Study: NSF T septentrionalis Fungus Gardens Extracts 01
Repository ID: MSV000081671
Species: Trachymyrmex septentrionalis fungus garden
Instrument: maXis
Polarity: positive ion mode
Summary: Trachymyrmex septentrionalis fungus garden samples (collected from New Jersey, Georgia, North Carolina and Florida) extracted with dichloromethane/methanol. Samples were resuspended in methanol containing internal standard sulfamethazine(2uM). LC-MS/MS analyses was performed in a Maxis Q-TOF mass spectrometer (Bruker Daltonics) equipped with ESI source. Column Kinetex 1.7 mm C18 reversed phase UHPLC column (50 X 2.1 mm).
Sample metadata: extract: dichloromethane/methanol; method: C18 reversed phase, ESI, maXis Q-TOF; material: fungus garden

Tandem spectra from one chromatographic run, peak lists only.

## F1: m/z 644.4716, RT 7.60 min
Ion m/z	236.1501	388.2325	406.2434	407.2475	456.3676	474.3785	475.3811	626.4634	627.4627	644.4717
I	7	4	16	5	5	37	8	7	4	100

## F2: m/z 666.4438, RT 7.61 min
Ion m/z	181.1250	525.4099	526.4203	563.3908	579.3918	580.3882	589.4280	663.4710	664.4629	666.4536
I	9	29	15	12	100	37	10	17	9	19

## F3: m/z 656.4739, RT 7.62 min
Ion m/z	236.1484	400.2401	418.2426	419.2441	472.3574	474.3796	475.3797	505.7801	654.4510	656.4684
I	10	6	23	10	8	28	11	6	28	100

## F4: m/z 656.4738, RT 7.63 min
Ion m/z	236.1499	400.2668	418.2447	472.3571	474.3768	475.3782	636.4824	638.4760	654.4713	656.4720
I	9	7	15	5	28	13	6	6	14	100

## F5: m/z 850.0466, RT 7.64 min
Ion m/z	184.0743	432.3379	575.4994	576.5167	700.4688	794.4047	807.9987	809.0087	829.5843	847.5662
I	59	4	10	9	5	4	100	15	4	5

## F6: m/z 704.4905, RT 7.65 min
Ion m/z	184.0739	236.1487	446.3462	474.3711	498.3802	600.4473	601.4493	602.4443	652.4717	704.4803
I	54	14	10	20	13	100	29	7	14	13

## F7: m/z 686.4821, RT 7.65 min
Ion m/z	184.0737	404.2628	448.2573	474.3757	475.3856	642.4802	643.4950	658.4922	659.4899	686.4824
I	20	11	21	49	25	11	14	43	18	100

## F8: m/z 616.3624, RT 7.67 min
Ion m/z	326.1737	327.1831	496.2834	497.2826	514.2995	566.3267	567.3309	584.3370	585.3317	616.3624
I	51	14	26	7	5	19	8	16	5	100

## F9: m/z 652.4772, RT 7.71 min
Ion m/z	236.1498	372.2372	390.2479	391.2476	418.2465	474.3813	480.3655	498.3789	499.3871	652.4775
I	10	7	54	12	4	4	4	14	3	100

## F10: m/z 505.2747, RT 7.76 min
Ion m/z	184.0704	247.0665	257.0771	340.7048	350.2043	427.3396	476.2549	477.2558	503.3364	505.2745
I	2	1	1	2	2	3	11	5	2	100

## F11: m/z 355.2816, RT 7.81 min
Ion m/z	200.1375	212.0912	229.1537	231.1544	245.1017	317.0161	317.1950	319.2113	331.2137	355.2805
I	9	11	11	14	11	9	9	8	11	100

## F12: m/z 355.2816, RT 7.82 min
Ion m/z	184.0675	190.0853	245.1138	295.1605	297.2191	324.3193	339.2180	353.2004	353.2987	355.2802
I	13	16	10	12	9	5	3	7	12	100

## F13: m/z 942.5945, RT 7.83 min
Ion m/z	220.0407	313.2767	467.3735	468.3764	521.4156	522.4325	589.4818	590.4866	686.4022	734.4409
I	37	21	90	63	75	40	100	40	34	17

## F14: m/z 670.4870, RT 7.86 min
Ion m/z	184.0730	236.1478	414.2489	432.2590	474.3785	475.3785	476.3759	652.4771	668.4672	670.4857
I	15	13	9	15	29	10	9	11	9	100

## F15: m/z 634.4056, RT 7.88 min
Ion m/z	288.0989	323.1817	376.2936	481.3789	533.3755	536.4326	549.3782	550.3763	600.4295	601.4390
I	11	11	10	15	12	22	100	16	13	14

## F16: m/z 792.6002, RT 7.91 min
Ion m/z	184.0711	496.3604	735.3754	754.5695	756.5751	756.7401	757.5763	758.5890	774.5927	775.5825
I	6	20	7	7	100	6	64	14	5	4

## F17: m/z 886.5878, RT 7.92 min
Ion m/z	209.1156	211.1175	219.1725	220.1721	237.1270	277.2150	363.1910	367.2591	884.5814	886.5965
I	26	22	31	23	36	44	61	57	31	100

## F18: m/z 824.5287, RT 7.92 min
Ion m/z	184.0736	467.3724	468.3728	532.4362	589.4778	590.4807	704.5276	754.5574	772.5674	773.5689
I	38	100	58	31	56	20	19	16	39	19

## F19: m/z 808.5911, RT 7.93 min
Ion m/z	184.0728	498.3801	512.3580	756.5796	772.5756	788.5612	790.5793	791.5774	806.4301	808.5964
I	48	12	12	18	23	10	13	15	9	100

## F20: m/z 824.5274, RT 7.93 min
Ion m/z	184.0716	467.3729	521.4158	523.4343	532.4317	589.4792	674.3984	772.5762	773.5883	774.5833
I	26	100	19	29	60	54	20	26	20	18

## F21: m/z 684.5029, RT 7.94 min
Ion m/z	235.2036	390.2469	444.2612	474.3790	498.3761	499.3841	652.4753	653.4751	682.4896	684.4962
I	7	13	7	17	22	12	78	40	100	20

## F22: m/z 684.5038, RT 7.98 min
Ion m/z	236.1440	353.2647	390.2445	420.2567	498.3773	652.4772	653.4815	654.4801	682.4863	684.5040
I	11	39	14	13	21	58	32	9	100	23

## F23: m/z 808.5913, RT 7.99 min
Ion m/z	184.0726	496.3613	721.5195	722.5250	749.5214	756.5795	757.5789	772.5677	773.5804	804.4875
I	91	54	100	62	39	88	40	73	58	46

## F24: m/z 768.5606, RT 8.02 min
Ion m/z	184.0723	243.2116	273.2209	280.2635	290.2483	291.2297	525.4865	570.4868	571.5022	588.4966
I	69	50	36	100	85	52	52	100	47	57

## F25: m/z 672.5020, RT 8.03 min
Ion m/z	236.1494	434.2781	456.3669	474.3792	475.3819	575.5042	640.4778	641.4800	670.4887	672.5021
I	9	23	11	41	9	6	39	24	44	100

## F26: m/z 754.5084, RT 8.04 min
Ion m/z	184.0733	211.1106	219.1730	237.1277	277.2113	367.2633	476.2516	563.3983	669.5076	754.5071
I	100	33	39	34	19	19	51	23	45	33

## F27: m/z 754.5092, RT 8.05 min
Ion m/z	184.0746	219.1738	255.1391	476.2539	496.3560	563.4048	593.4586	669.4908	671.5231	752.6002
I	100	24	32	100	33	25	28	60	84	23

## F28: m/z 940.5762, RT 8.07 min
Ion m/z	220.0381	467.3754	468.3783	537.4151	605.4819	637.5017	638.5045	856.5473	857.5476	886.5394
I	15	97	36	41	20	100	30	11	13	16

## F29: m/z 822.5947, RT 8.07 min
Ion m/z	184.0735	185.0783	467.3725	468.3714	498.3790	589.4763	754.5572	772.5772	773.5776	820.5953
I	100	12	51	23	12	18	16	32	23	11

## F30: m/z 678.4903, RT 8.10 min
Ion m/z	184.0728	575.4387	576.4302	591.4206	592.4257	593.4284	619.4163	620.4103	678.4852
I	9	21	10	100	38	7	12	6	28
